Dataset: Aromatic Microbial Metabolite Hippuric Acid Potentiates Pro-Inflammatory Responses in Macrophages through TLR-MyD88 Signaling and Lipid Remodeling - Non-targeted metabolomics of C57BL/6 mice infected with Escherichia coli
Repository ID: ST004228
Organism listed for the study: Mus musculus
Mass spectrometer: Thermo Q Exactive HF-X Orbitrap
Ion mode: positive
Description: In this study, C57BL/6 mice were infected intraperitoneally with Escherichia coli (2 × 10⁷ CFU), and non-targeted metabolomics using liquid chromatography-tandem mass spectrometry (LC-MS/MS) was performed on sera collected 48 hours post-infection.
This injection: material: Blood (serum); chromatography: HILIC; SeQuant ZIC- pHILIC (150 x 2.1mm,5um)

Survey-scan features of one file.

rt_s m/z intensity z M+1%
385 126.092 1.7e5 - -
385 145.097 1.3e5 - -
386 217.097 2.3e5 - -
386 155.118 1.5e5 - -
386 98.072 1.5e5 - -
386 284.295 1.4e5 - -
386 327.079 1.2e5 - -
386 113.071 1.1e5 - -
386 185.129 1.1e5 - -
386 714.470 1.1e5 - -
387 122.081 5.3e6 - -
387 91.054 2.0e6 - -
387 212.090 1.3e6 - -
387 377.251 6.8e5 1 16
387 350.207 5.8e5 - -
387 138.122 4.2e5 - -
387 74.087 2.3e5 - -
387 131.086 1.2e5 - -
388 172.117 1.3e6 - -
388 91.107 7.0e5 - -
388 183.083 1.5e5 - -
388 388.255 1.4e5 - -
388 219.196 1.3e5 - -
388 207.175 1.2e5 - -
389 212.106 2.9e5 - -
389 212.997 1.4e5 - -
389 131.071 1.3e5 - -
391 138.049 2.6e6 - -
391 211.200 1.3e5 - -
391 137.025 1.3e5 - -
391 140.011 1.2e5 - -
392 139.123 5.8e5 - -
392 193.095 3.3e5 - -
392 236.074 1.8e5 - -
392 195.102 1.6e5 - -
392 189.124 1.2e5 - -
392 187.133 1.2e5 - -
393 124.097 3.3e6 - -
393 100.040 1.9e5 - -
393 195.138 1.5e5 - -
393 112.051 1.3e5 - -
393 244.191 1.2e5 - -
393 265.180 1.1e5 - -
394 190.108 5.2e6 - -
394 140.144 4.6e5 - -
394 261.160 1.3e5 - -
394 150.121 1.3e5 - -
395 61.040 3.0e6 - -
395 111.067 7.1e5 - -
395 156.067 3.2e5 - -
395 141.128 1.5e5 - -
396 212.106 3.0e5 - -
396 139.124 2.7e5 - -
396 124.087 1.8e5 - -
396 194.103 1.3e5 - -
396 225.185 1.1e5 - -
397 104.069 4.1e5 - -
397 114.089 1.6e5 - -
397 196.089 1.1e5 - -
399 280.264 3.1e5 - -
399 125.060 1.8e5 - -
399 110.105 1.5e5 - -
399 195.084 1.4e5 - -
400 222.126 7.2e5 - -
400 256.264 1.4e5 - -
401 156.065 2.6e5 - -
402 122.081 4.5e6 - -
402 168.123 3.9e6 - -
402 124.097 3.4e6 - -
402 59.061 2.0e6 - -
402 156.068 7.0e5 - -
402 250.051 5.7e5 - -
402 139.050 3.8e5 - -
402 235.081 2.8e5 - -
402 394.204 2.2e5 - -
402 234.050 2.0e5 - -
402 261.019 2.0e5 - -
402 244.134 1.6e5 - -
402 156.082 1.5e5 - -
402 292.036 1.4e5 - -
402 181.086 1.3e5 - -
402 87.064 1.2e5 - -
402 182.191 1.2e5 - -
403 195.123 4.6e6 - -
403 155.069 4.4e6 - -
403 83.061 1.1e6 - -
403 226.108 3.4e5 - -
403 156.086 2.6e5 - -
403 108.060 1.9e5 - -
403 114.055 1.5e5 - -
404 109.064 4.9e6 - -
404 315.159 1.4e6 - -
404 107.066 1.0e6 - -
404 137.046 5.5e5 - -
404 445.165 3.1e5 - -
404 333.169 2.6e5 - -
404 416.028 1.7e5 - -
404 156.062 1.6e5 - -
404 232.118 1.2e5 - -
405 53.023 1.7e6 - -
405 155.075 7.4e5 - -
405 182.118 1.7e5 - -
405 219.196 1.1e5 - -
405 200.128 1.1e5 - -
406 157.072 7.6e5 - -
406 367.160 5.8e5 - -
406 140.045 5.3e5 - -
406 60.057 3.8e5 - -
406 259.021 3.4e5 - -
406 244.118 3.2e5 - -
406 63.018 2.7e5 - -
406 157.065 2.1e5 - -
406 104.046 2.1e5 - -
406 227.128 1.5e5 - -
406 159.077 1.4e5 - -
406 200.165 1.3e5 - -
406 325.176 1.2e5 - -
408 88.076 5.5e6 - -
408 124.097 3.6e6 - -
408 201.053 1.2e6 - -
408 91.040 6.3e5 - -
408 111.059 1.9e5 - -
408 69.070 1.6e5 - -
408 126.092 1.3e5 - -
408 104.080 1.2e5 - -
408 196.064 1.1e5 - -
409 102.066 4.1e5 - -
409 126.053 2.6e5 - -
409 58.065 2.1e5 - -
409 186.113 1.6e5 - -
409 200.036 1.3e5 - -
409 199.133 1.2e5 - -
410 151.097 5.3e6 - -
410 59.061 2.4e6 - -
410 53.023 1.7e6 - -
410 156.069 8.4e5 - -
410 168.069 3.6e5 - -
410 156.088 3.1e5 - -
410 156.079 3.0e5 - -
410 130.050 2.5e5 - -
410 97.076 1.3e5 - -
410 110.105 1.2e5 - -
410 144.139 1.2e5 - -
411 109.064 4.8e6 - -
411 213.093 6.4e5 - -
411 318.939 2.7e5 - -
411 212.114 2.5e5 - -
411 242.158 1.5e5 - -
411 211.200 1.3e5 - -
412 176.092 2.5e5 - -
412 200.173 1.3e5 - -
412 225.185 1.2e5 - -
413 86.060 2.0e6 - -
413 139.050 5.9e5 - -
413 120.066 2.3e5 - -
413 85.051 2.0e5 - -
413 373.950 2.0e5 - -
413 179.107 1.5e5 - -
414 213.095 1.0e6 - -
414 391.961 3.9e5 - -
414 295.973 2.4e5 - -
414 58.065 2.0e5 - -
414 217.180 1.8e5 - -
414 538.164 1.2e5 - -
414 155.143 1.2e5 - -
414 167.143 1.1e5 - -
414 237.185 1.1e5 - -
415 61.040 2.4e6 - -
415 269.977 1.7e5 - -
417 212.101 1.4e6 - -
417 212.120 4.5e5 - -
417 212.086 3.6e5 - -
417 108.045 1.8e5 - -
417 186.186 1.6e5 - -
417 417.957 1.5e5 - -
417 172.110 1.3e5 - -
418 313.984 1.3e6 1 18
418 80.948 2.4e5 - -
418 199.097 1.3e5 - -
418 227.201 1.2e5 - -
419 125.036 2.1e5 - -
419 144.102 1.2e5 - -
420 174.160 3.7e5 - -
420 236.006 2.1e5 - -
420 240.153 1.2e5 - -
421 152.128 4.2e6 - -
421 312.987 3.8e5 - -
421 212.107 2.1e5 - -
422 59.061 2.1e6 - -
422 53.023 1.5e6 - -
423 153.159 2.0e5 - -
423 104.073 1.7e5 - -
423 211.200 1.2e5 - -
423 149.096 1.1e5 - -
424 208.134 1.2e5 - -
426 124.097 3.4e6 - -
426 59.061 2.2e6 - -
426 79.021 1.1e6 - -
426 100.040 2.4e5 - -
426 106.065 1.2e5 - -
